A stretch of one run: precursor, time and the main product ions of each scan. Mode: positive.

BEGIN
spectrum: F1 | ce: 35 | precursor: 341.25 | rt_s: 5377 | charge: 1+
(323.28,1.000),(247.27,0.057),(299.28,0.045),(187.03,0.026),(173.15,0.025),(305.31,0.024)
END

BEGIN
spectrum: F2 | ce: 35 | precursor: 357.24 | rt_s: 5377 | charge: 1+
(341.32,1.000),(251.36,0.196),(247.41,0.107),(265.52,0.030),(148.93,0.025),(135.10,0.024),(256.15,0.021)
END

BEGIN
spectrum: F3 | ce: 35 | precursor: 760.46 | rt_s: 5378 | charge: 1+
(744.20,1.000),(640.08,0.114),(691.73,0.091),(700.43,0.080),(251.98,0.073),(639.06,0.067),(427.24,0.056),(222.10,0.053),(417.25,0.049),(397.18,0.041)
END

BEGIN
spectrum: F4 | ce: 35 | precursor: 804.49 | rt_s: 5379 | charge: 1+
(787.32,1.000),(788.40,0.481),(683.28,0.095),(684.31,0.069),(373.18,0.061),(699.24,0.028),(744.30,0.026),(417.14,0.025),(681.28,0.021),(308.98,0.020)
END

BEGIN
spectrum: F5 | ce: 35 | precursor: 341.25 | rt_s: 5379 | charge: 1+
(323.26,1.000),(247.28,0.032),(135.11,0.031),(187.21,0.026),(143.06,0.024),(211.11,0.021),(173.10,0.020)
END

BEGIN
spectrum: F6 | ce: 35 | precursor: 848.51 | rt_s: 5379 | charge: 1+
(831.25,1.000),(787.81,0.182),(372.91,0.095),(611.06,0.092),(341.79,0.069),(315.11,0.067),(727.39,0.060),(463.48,0.049),(743.35,0.041),(725.18,0.036)
END

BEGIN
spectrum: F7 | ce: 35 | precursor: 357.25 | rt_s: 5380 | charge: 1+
(341.24,1.000),(251.28,0.226),(265.32,0.116),(323.31,0.051),(135.07,0.032),(247.17,0.030),(177.20,0.022)
END

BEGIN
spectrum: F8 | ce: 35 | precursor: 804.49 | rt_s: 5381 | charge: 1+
(788.36,1.000),(787.34,0.714),(684.47,0.099),(682.84,0.096),(373.34,0.063),(533.26,0.054),(683.65,0.049),(629.01,0.042),(578.28,0.039),(251.14,0.036)
END

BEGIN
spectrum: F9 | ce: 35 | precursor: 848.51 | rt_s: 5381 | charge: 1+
(831.18,1.000),(549.43,0.195),(460.79,0.133),(623.11,0.110),(787.30,0.097),(373.21,0.089),(637.33,0.074),(810.47,0.071),(519.79,0.067),(268.72,0.064)
END

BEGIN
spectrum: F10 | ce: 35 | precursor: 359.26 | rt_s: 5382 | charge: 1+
(341.35,1.000),(251.34,0.304),(233.20,0.071),(265.10,0.054),(288.47,0.036),(247.15,0.032),(134.90,0.029),(331.38,0.028),(202.82,0.021)
END

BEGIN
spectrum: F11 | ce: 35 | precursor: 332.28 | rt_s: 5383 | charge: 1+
(154.73,1.000),(285.73,0.791),(225.10,0.560),(314.19,0.556),(283.04,0.429),(239.28,0.415),(196.96,0.380),(219.19,0.339),(227.39,0.326),(279.59,0.283)
END

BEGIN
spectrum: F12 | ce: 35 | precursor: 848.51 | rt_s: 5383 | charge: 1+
(831.34,1.000),(727.28,0.159),(373.35,0.079),(593.34,0.058),(595.35,0.038),(743.54,0.033),(742.90,0.033),(488.49,0.033),(419.16,0.032),(311.35,0.031)
END

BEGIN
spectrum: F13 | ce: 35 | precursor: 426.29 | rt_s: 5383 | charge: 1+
(408.36,1.000),(338.04,0.456),(339.25,0.437),(149.26,0.363),(229.94,0.363),(402.89,0.295),(411.14,0.235),(328.44,0.228),(373.16,0.216),(409.19,0.212)
END

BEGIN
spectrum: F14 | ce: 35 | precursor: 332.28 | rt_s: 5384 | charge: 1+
(237.24,1.000),(315.14,0.928),(316.14,0.765),(228.24,0.509),(268.99,0.490),(287.07,0.472),(161.94,0.454),(183.33,0.437),(133.94,0.359),(226.07,0.359)
END

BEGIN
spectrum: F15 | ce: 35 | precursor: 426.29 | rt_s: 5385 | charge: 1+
(332.25,1.000),(408.09,0.734),(337.98,0.509),(383.28,0.484),(408.92,0.293),(146.73,0.285),(390.82,0.256),(281.03,0.252),(339.48,0.213),(389.77,0.189)
END

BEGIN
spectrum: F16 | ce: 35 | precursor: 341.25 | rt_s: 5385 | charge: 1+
(325.27,1.000),(249.24,0.061),(307.20,0.047),(164.89,0.034),(312.26,0.030),(298.36,0.024),(301.12,0.024),(108.94,0.023),(224.40,0.021)
END

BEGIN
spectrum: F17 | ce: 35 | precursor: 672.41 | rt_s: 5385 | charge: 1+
(655.32,1.000),(551.39,0.287),(267.32,0.121),(353.10,0.091),(417.41,0.080),(373.00,0.045),(567.45,0.045),(445.19,0.044),(590.67,0.039),(283.20,0.037)
END

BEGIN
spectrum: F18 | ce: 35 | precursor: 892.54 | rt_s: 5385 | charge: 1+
(875.28,1.000),(831.19,0.665),(799.82,0.457),(425.68,0.375),(373.29,0.349),(269.18,0.212),(857.03,0.202),(593.48,0.142),(647.23,0.113)
END

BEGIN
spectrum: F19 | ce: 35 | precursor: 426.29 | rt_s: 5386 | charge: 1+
(408.40,1.000),(407.67,0.701),(409.46,0.335),(367.42,0.322),(391.42,0.298),(426.11,0.276),(331.49,0.250),(348.62,0.244),(167.07,0.240),(378.33,0.224)
END

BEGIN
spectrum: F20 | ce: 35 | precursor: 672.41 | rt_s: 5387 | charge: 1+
(655.36,1.000),(551.15,0.109),(654.74,0.086),(225.24,0.078),(526.58,0.028),(642.98,0.026)
END

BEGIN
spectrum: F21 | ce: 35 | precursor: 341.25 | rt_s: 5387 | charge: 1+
(325.29,1.000),(307.29,0.075),(170.76,0.039),(137.10,0.034),(323.11,0.031),(327.11,0.028),(199.15,0.026),(302.13,0.024),(206.96,0.023),(301.18,0.022)
END

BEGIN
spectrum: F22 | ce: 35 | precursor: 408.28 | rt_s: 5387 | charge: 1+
(390.25,1.000),(200.99,0.235),(372.99,0.235),(391.17,0.209),(183.18,0.207),(237.17,0.199),(359.08,0.174),(341.40,0.167),(277.08,0.165),(231.41,0.150)
END

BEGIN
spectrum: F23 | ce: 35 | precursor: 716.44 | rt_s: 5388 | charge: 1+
(699.25,1.000),(595.19,0.120),(549.05,0.044),(225.07,0.043),(593.38,0.036),(507.25,0.033),(519.21,0.030),(403.48,0.030),(460.11,0.024),(309.18,0.023)
END

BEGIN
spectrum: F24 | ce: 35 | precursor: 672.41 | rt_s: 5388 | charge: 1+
(655.47,1.000),(654.81,0.398),(264.88,0.130),(549.35,0.100),(567.30,0.085),(456.30,0.081),(311.15,0.078),(404.89,0.058),(628.29,0.041),(278.97,0.038)
END

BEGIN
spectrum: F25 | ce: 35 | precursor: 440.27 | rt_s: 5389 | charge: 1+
(423.31,1.000),(422.18,0.973),(404.94,0.496),(353.28,0.318),(185.08,0.223),(409.22,0.207),(425.43,0.167),(390.53,0.159),(396.07,0.150),(357.01,0.147)
END

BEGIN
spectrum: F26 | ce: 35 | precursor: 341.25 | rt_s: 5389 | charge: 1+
(325.30,1.000),(307.29,0.084),(301.22,0.041),(137.16,0.038),(312.96,0.035),(159.17,0.034),(175.25,0.025)
END

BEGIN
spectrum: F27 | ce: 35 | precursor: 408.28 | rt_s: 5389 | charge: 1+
(390.42,1.000),(373.22,0.699),(358.42,0.471),(144.94,0.417),(389.72,0.405),(323.62,0.338),(348.23,0.274),(143.19,0.247),(204.82,0.239),(201.15,0.196)
END

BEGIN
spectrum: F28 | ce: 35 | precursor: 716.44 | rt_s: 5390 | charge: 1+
(699.37,1.000),(595.26,0.108),(329.21,0.055),(611.65,0.054),(625.36,0.050),(373.23,0.042),(417.07,0.038),(655.29,0.037),(549.01,0.036),(684.94,0.035)
END

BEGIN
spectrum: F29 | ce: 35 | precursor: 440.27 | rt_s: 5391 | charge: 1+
(421.88,1.000),(423.18,0.905),(403.61,0.598),(409.21,0.508),(386.59,0.459),(365.24,0.342),(193.17,0.342),(353.45,0.307),(201.10,0.274),(261.40,0.246)
END

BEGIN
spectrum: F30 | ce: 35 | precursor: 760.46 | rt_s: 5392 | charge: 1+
(743.23,1.000),(639.25,0.149),(699.28,0.061),(373.26,0.029),(357.30,0.023),(265.10,0.021),(595.31,0.021)
END

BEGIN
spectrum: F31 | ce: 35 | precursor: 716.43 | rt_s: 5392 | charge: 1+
(699.23,1.000),(417.13,0.084),(595.21,0.078),(681.15,0.055),(611.39,0.041),(373.30,0.039),(225.02,0.037),(419.01,0.034),(504.77,0.032),(549.27,0.023)
END

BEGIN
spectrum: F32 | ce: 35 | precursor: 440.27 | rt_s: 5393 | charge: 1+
(422.29,1.000),(277.30,0.537),(386.66,0.456),(421.61,0.397),(394.28,0.369),(423.46,0.361),(265.03,0.244),(295.24,0.239),(235.26,0.227),(340.32,0.198)
END

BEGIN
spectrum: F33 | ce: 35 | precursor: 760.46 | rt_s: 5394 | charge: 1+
(743.34,1.000),(639.28,0.154),(373.14,0.050),(353.08,0.036),(637.12,0.035),(655.21,0.031),(699.23,0.030),(417.15,0.023),(357.20,0.022),(309.19,0.021)
END

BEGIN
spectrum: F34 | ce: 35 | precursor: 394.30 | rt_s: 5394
(217.54,1.000),(368.92,0.824),(353.61,0.820),(376.17,0.677),(341.76,0.630),(335.86,0.494),(187.21,0.432),(282.39,0.432),(320.27,0.225),(358.81,0.200)
END

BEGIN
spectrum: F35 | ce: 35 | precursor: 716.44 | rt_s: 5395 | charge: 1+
(699.25,1.000),(700.34,0.615),(595.22,0.134),(596.43,0.062),(593.07,0.059),(373.19,0.049),(611.10,0.047),(612.62,0.041),(265.21,0.032),(504.95,0.029)
END

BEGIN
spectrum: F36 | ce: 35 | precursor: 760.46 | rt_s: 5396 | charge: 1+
(743.28,1.000),(551.21,0.072),(373.15,0.055),(639.37,0.054),(595.02,0.047),(699.43,0.046),(743.90,0.044),(621.63,0.041),(397.41,0.040),(401.31,0.037)
END

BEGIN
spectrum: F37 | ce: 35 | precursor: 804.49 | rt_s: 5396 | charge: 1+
(787.26,1.000),(683.25,0.193),(373.22,0.090),(416.61,0.053),(743.21,0.046),(595.46,0.042),(699.34,0.037),(535.26,0.035),(445.32,0.034),(785.55,0.034)
END

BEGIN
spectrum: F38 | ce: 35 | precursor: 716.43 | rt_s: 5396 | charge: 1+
(699.21,1.000),(700.41,0.710),(595.48,0.119),(373.27,0.099),(596.43,0.060),(655.58,0.046),(312.98,0.044),(417.18,0.039),(403.15,0.038),(299.16,0.035)
END

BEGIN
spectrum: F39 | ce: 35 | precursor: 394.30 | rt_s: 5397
(376.04,1.000),(178.18,0.515),(204.95,0.382),(359.52,0.330),(305.43,0.173)
END

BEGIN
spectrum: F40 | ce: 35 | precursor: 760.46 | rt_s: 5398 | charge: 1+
(744.33,1.000),(640.28,0.125),(742.99,0.084),(656.20,0.068),(374.12,0.042),(637.36,0.025)
END

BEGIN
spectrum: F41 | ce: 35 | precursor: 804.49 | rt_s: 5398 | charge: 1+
(787.43,1.000),(786.76,0.102),(417.44,0.092),(567.28,0.068),(605.89,0.068),(699.35,0.062),(373.12,0.050),(794.59,0.038),(248.10,0.036),(637.23,0.030)
END

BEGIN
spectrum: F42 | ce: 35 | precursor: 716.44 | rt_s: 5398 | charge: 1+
(700.20,1.000),(699.25,0.381),(611.27,0.189),(596.37,0.140),(594.82,0.126),(255.37,0.123),(277.42,0.102),(353.34,0.102),(571.41,0.070),(445.34,0.047)
END

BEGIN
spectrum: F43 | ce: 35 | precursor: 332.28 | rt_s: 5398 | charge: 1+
(315.31,1.000),(214.19,0.800),(151.15,0.771),(240.20,0.750),(249.41,0.628),(280.30,0.531),(291.37,0.485),(153.12,0.453),(239.51,0.442),(228.17,0.333)
END

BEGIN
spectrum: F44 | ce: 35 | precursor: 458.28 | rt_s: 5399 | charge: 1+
(439.90,1.000),(441.06,0.547),(409.44,0.181),(412.25,0.172),(408.78,0.154),(394.18,0.125),(382.46,0.125),(421.43,0.113),(253.14,0.102),(427.12,0.100)
END

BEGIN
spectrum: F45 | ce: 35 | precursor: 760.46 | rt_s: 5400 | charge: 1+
(744.48,1.000),(743.71,0.418),(640.14,0.140),(269.17,0.061),(461.25,0.044),(356.45,0.030),(313.96,0.029),(251.38,0.025),(401.78,0.025),(489.00,0.022)
END

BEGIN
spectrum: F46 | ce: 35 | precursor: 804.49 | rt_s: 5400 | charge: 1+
(787.35,1.000),(683.30,0.159),(699.27,0.063),(549.00,0.063),(743.39,0.049),(397.24,0.043),(786.71,0.043),(639.62,0.040),(447.34,0.037),(593.24,0.035)
END

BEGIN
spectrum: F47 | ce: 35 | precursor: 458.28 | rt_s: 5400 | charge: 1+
(440.06,1.000),(441.31,0.644),(439.45,0.384),(297.36,0.281),(414.41,0.235),(412.39,0.233),(409.42,0.227),(427.25,0.224),(150.84,0.208),(442.15,0.175)
END

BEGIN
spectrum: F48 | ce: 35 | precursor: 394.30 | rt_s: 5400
(376.12,1.000),(362.40,0.425),(377.35,0.421),(209.34,0.345),(255.21,0.337),(294.19,0.313),(309.16,0.255),(295.46,0.209),(349.52,0.189),(380.11,0.179)
END

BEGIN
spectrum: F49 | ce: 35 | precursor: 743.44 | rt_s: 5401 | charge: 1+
(329.07,1.000),(373.41,0.882),(567.56,0.751),(639.15,0.599),(699.09,0.547),(272.76,0.338)
END

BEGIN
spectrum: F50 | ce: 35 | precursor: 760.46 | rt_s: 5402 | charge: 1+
(744.39,1.000),(743.68,0.871),(416.75,0.143),(640.58,0.111),(418.31,0.105),(700.31,0.096),(639.31,0.091),(595.49,0.088),(655.60,0.069),(225.92,0.056)
END

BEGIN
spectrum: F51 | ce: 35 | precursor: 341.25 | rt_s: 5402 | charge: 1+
(323.30,1.000),(247.36,0.059),(187.00,0.046),(169.04,0.045),(305.29,0.038),(313.42,0.034),(182.87,0.034),(146.37,0.029),(295.13,0.027),(279.54,0.022)
END

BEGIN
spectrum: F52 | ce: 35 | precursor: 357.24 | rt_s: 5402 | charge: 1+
(341.32,1.000),(251.30,0.251),(265.33,0.130),(247.26,0.061),(315.75,0.039),(193.16,0.033),(235.11,0.024)
END

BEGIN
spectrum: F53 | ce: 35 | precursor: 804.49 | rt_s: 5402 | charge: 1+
(654.20,1.000),(744.02,0.908),(788.33,0.892),(356.20,0.598),(682.03,0.558),(786.98,0.505),(447.16,0.438),(683.20,0.336)
END

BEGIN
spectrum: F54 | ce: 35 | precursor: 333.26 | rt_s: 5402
(280.37,1.000),(315.50,0.753),(190.69,0.615),(296.83,0.571),(256.39,0.500),(316.26,0.458),(254.78,0.423),(187.15,0.389),(301.57,0.389),(228.39,0.282)
END

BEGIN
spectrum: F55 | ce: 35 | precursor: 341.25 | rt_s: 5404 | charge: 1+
(323.24,1.000),(143.01,0.035),(187.11,0.033),(299.38,0.030),(247.08,0.028),(313.38,0.028),(305.23,0.025),(295.32,0.024),(135.03,0.021)
END

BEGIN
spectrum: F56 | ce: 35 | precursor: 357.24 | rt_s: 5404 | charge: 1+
(341.31,1.000),(251.16,0.220),(265.27,0.130),(233.10,0.046),(323.13,0.043),(157.20,0.043),(186.89,0.034),(269.20,0.033),(256.91,0.032),(271.25,0.028)
END

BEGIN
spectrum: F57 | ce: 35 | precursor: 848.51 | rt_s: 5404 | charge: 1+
(831.20,1.000),(373.32,0.147),(831.86,0.102),(721.74,0.102),(265.28,0.098),(312.95,0.087),(401.29,0.080),(336.92,0.061),(588.34,0.058),(366.42,0.056)
END

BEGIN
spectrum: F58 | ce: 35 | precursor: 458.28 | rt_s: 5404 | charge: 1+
(441.19,1.000),(208.07,0.925),(391.24,0.920),(440.11,0.917),(221.06,0.649),(422.93,0.493),(321.08,0.483),(276.30,0.411),(409.60,0.354),(427.23,0.351)
END

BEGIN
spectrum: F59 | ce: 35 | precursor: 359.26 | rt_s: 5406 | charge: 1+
(341.35,1.000),(251.32,0.270),(265.20,0.112),(315.18,0.082),(323.32,0.050),(121.13,0.035),(149.01,0.027),(247.26,0.022)
END

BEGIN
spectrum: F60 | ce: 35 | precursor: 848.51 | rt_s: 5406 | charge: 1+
(831.22,1.000),(743.30,0.181),(727.24,0.136),(373.28,0.067),(637.33,0.065),(353.34,0.062),(563.12,0.048),(595.02,0.048),(279.15,0.042),(504.63,0.041)
END

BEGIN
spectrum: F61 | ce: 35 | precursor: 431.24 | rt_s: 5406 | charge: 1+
(397.06,1.000),(413.33,0.660),(297.30,0.399),(311.12,0.300),(360.50,0.254),(301.05,0.245),(341.41,0.223),(299.23,0.222),(277.26,0.219),(255.18,0.203)
END

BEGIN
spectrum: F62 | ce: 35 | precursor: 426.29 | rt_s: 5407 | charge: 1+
(408.12,1.000),(374.85,0.273),(339.54,0.193),(309.66,0.131),(312.11,0.119),(385.01,0.109),(295.09,0.108),(390.90,0.097),(263.31,0.094),(233.24,0.089)
END

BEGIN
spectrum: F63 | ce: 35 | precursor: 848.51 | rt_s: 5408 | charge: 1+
(831.31,1.000),(373.30,0.180),(787.23,0.163),(727.44,0.122),(683.67,0.049),(505.16,0.048),(591.18,0.041),(491.00,0.037),(709.62,0.034),(548.91,0.034)
END

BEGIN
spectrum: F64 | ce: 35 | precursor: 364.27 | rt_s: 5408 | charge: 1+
(345.89,1.000),(277.17,0.417),(191.30,0.304),(328.97,0.272),(184.97,0.197),(201.04,0.169),(292.36,0.164),(346.65,0.153),(274.83,0.132),(305.73,0.130)
END

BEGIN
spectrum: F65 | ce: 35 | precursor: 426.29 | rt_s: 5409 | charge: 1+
(408.07,1.000),(398.52,0.607),(409.07,0.350),(184.86,0.283),(293.25,0.211),(203.05,0.192),(390.96,0.151),(392.09,0.144),(315.27,0.118),(365.29,0.107)
END

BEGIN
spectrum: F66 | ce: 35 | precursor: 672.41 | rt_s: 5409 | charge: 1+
(655.31,1.000),(225.17,0.188),(264.85,0.046),(416.84,0.045),(551.13,0.040),(370.97,0.028),(549.52,0.025),(313.15,0.023)
END

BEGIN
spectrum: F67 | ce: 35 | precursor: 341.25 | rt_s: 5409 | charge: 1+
(325.24,1.000),(307.50,0.149),(247.40,0.054),(294.13,0.053),(272.99,0.044),(299.63,0.040),(312.40,0.033),(181.09,0.024),(116.97,0.023),(139.03,0.021)
END

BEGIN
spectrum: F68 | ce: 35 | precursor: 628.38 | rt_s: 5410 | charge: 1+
(611.36,1.000),(610.74,0.296),(507.18,0.167),(375.43,0.031),(523.34,0.024)
END

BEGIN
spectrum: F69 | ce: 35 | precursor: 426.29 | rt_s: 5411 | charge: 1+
(266.94,1.000),(409.34,0.979),(408.33,0.653),(352.49,0.449),(258.17,0.429),(245.18,0.416),(391.34,0.414),(357.36,0.309),(376.69,0.307),(155.83,0.268)
END

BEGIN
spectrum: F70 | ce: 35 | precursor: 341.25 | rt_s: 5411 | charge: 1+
(325.29,1.000),(307.31,0.045),(249.34,0.025),(323.31,0.024),(301.30,0.022),(189.19,0.022)
END

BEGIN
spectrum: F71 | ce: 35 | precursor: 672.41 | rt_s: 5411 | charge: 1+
(655.29,1.000),(551.45,0.121),(539.46,0.090),(445.04,0.088),(373.41,0.070),(416.94,0.059),(627.17,0.053),(220.96,0.046),(277.32,0.039),(242.68,0.038)
END

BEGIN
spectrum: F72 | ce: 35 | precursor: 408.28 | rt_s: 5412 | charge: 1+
(391.04,1.000),(389.98,0.792),(372.74,0.453),(358.97,0.425),(251.08,0.350),(297.61,0.313),(362.27,0.280),(364.29,0.264),(141.06,0.258),(318.91,0.224)
END

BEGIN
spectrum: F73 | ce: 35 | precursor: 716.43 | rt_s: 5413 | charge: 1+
(699.29,1.000),(595.29,0.131),(655.28,0.028),(355.49,0.026),(400.99,0.025),(313.16,0.023),(611.14,0.023),(323.15,0.022)
END

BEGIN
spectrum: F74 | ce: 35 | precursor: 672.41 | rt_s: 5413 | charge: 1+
(655.26,1.000),(219.07,0.096),(500.65,0.091),(311.47,0.070),(551.24,0.068),(417.06,0.062),(461.52,0.046),(355.05,0.034),(611.65,0.028),(225.05,0.027)
END

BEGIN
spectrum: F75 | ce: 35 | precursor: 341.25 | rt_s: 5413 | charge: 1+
(325.25,1.000),(247.23,0.048),(248.75,0.048),(307.39,0.044),(301.24,0.040),(210.27,0.032),(294.37,0.024),(297.37,0.022)
END

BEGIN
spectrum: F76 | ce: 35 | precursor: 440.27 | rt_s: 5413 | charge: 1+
(421.73,1.000),(422.40,0.872),(264.24,0.380),(253.01,0.367),(353.22,0.342),(207.24,0.340),(405.06,0.333),(241.23,0.321),(130.95,0.287),(365.59,0.274)
END

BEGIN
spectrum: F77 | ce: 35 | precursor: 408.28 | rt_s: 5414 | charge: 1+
(390.77,1.000),(390.02,0.598),(373.03,0.398),(358.92,0.396),(362.46,0.334),(311.44,0.211),(388.43,0.209),(341.41,0.184),(213.00,0.167),(350.51,0.164)
END

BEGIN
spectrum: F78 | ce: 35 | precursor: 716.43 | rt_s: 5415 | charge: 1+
(699.26,1.000),(595.25,0.110),(373.43,0.073),(593.26,0.041),(611.64,0.032),(401.26,0.031),(339.15,0.025),(417.25,0.025),(612.52,0.023),(649.60,0.021)
END

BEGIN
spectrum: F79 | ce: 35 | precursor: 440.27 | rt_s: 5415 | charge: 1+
(422.35,1.000),(387.09,0.304),(353.22,0.276),(381.77,0.199),(279.32,0.160),(405.11,0.158),(355.40,0.137),(404.47,0.129),(157.27,0.125),(187.15,0.118)
END

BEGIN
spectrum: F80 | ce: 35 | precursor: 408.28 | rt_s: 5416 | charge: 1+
(390.06,1.000),(359.27,0.525),(391.26,0.417),(323.62,0.288),(341.34,0.220),(372.97,0.217),(355.14,0.198),(265.04,0.183),(187.00,0.174),(215.11,0.169)
END

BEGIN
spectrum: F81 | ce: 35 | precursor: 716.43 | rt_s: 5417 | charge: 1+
(699.23,1.000),(595.23,0.154),(373.16,0.041),(593.07,0.033),(655.17,0.025),(313.16,0.020)
END

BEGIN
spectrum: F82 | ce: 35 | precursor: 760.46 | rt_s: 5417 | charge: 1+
(743.24,1.000),(505.12,0.111),(489.44,0.102),(699.31,0.099),(441.33,0.071),(265.08,0.068),(719.32,0.067),(374.97,0.054),(639.60,0.045),(512.20,0.041)
END

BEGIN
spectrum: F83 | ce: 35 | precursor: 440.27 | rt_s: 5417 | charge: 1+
(422.31,1.000),(421.59,0.650),(404.51,0.362),(394.27,0.240),(248.93,0.212),(353.12,0.195),(391.39,0.183),(201.23,0.177),(277.25,0.148),(374.65,0.146)
END

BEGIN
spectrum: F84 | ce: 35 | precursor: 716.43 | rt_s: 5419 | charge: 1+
(699.24,1.000),(700.31,0.458),(595.28,0.135),(373.22,0.069),(417.03,0.049),(656.16,0.046),(355.09,0.045),(593.01,0.035),(596.48,0.028),(375.12,0.022)
END

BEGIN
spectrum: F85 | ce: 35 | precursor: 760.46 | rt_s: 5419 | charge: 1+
(743.39,1.000),(639.40,0.206),(507.39,0.060),(400.65,0.058),(505.19,0.052),(397.09,0.043),(699.64,0.038),(251.02,0.037),(464.40,0.036),(419.73,0.031)
END

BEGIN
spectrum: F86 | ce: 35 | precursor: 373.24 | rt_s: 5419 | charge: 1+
(355.26,1.000),(281.36,0.457),(279.12,0.323),(354.31,0.195),(297.27,0.142),(356.34,0.130),(337.27,0.130),(166.99,0.109),(238.83,0.082),(364.43,0.080)
END

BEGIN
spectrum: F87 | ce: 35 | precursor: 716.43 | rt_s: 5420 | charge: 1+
(699.25,1.000),(700.33,0.629),(595.29,0.141),(596.40,0.084),(373.13,0.041),(611.31,0.029),(309.10,0.028),(655.47,0.022)
END

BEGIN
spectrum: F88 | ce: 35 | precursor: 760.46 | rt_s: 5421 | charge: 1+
(743.21,1.000),(639.28,0.355),(310.96,0.278),(396.99,0.122),(594.90,0.088),(417.08,0.066),(429.21,0.065),(373.29,0.062),(519.34,0.043),(355.38,0.033)
END

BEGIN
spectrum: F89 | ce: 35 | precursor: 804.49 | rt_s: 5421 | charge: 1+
(787.33,1.000),(373.13,0.114),(743.44,0.099),(651.67,0.070),(722.57,0.056),(267.20,0.043),(583.61,0.033),(639.57,0.026),(603.32,0.021)
END

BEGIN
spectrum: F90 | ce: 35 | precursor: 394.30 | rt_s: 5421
(257.10,1.000),(377.42,0.769),(341.08,0.720),(212.12,0.709),(376.28,0.656),(335.52,0.572),(350.15,0.456),(310.98,0.434),(192.89,0.422),(185.00,0.378)
END

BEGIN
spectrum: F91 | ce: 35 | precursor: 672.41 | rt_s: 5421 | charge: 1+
(656.21,1.000),(655.10,0.424),(551.21,0.112),(552.14,0.109),(225.00,0.087),(418.28,0.069),(313.05,0.063),(612.47,0.057),(462.18,0.048),(506.17,0.046)
END

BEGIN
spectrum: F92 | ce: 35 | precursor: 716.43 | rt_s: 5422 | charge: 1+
(699.20,1.000),(700.26,0.711),(596.33,0.110),(595.11,0.102),(681.98,0.052),(373.64,0.045),(680.91,0.027),(435.85,0.025),(462.99,0.024),(673.10,0.023)
END

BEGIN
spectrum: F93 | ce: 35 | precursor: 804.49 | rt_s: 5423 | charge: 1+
(787.31,1.000),(373.29,0.125),(683.43,0.096),(549.36,0.071),(699.29,0.070),(769.08,0.043),(265.37,0.040),(716.54,0.035),(655.29,0.033),(251.39,0.027)
END

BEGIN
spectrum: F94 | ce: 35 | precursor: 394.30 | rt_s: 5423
(235.03,1.000),(123.97,0.527),(376.06,0.526),(345.06,0.516),(377.59,0.487),(263.09,0.476),(287.31,0.398),(195.16,0.346),(145.24,0.335),(359.42,0.305)
END

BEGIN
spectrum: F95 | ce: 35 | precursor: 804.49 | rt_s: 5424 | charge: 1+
(787.44,1.000),(417.12,0.438),(743.02,0.319),(719.09,0.224)
END

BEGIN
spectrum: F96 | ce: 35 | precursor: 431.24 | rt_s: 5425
(397.28,1.000),(395.09,0.915),(385.28,0.662),(413.31,0.398),(247.08,0.378),(343.26,0.368),(268.96,0.367),(271.09,0.337),(339.11,0.327),(399.16,0.303)
END

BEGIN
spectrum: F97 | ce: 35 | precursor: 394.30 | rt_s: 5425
(377.36,1.000),(353.25,0.716),(376.15,0.699),(358.71,0.344),(378.54,0.181),(359.35,0.179),(360.58,0.170),(282.21,0.168),(341.39,0.165),(197.47,0.163)
END

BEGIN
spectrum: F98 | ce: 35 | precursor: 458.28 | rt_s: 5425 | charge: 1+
(440.33,1.000),(389.52,0.450),(391.24,0.435),(377.40,0.402),(408.98,0.331),(421.63,0.310),(417.15,0.230),(427.77,0.180),(322.27,0.115),(382.56,0.109)
END

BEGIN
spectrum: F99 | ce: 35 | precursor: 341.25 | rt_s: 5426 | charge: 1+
(323.27,1.000),(247.24,0.050),(305.22,0.043),(187.12,0.028),(299.31,0.022),(323.94,0.021)
END

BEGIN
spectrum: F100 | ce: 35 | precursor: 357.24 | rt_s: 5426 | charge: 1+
(341.35,1.000),(251.29,0.283),(265.28,0.176),(247.29,0.059),(323.08,0.047),(315.19,0.021),(249.82,0.021)
END

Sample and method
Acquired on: LTQ-FT (Thermo Fisher Scientific)
Sample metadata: blank injection
Study: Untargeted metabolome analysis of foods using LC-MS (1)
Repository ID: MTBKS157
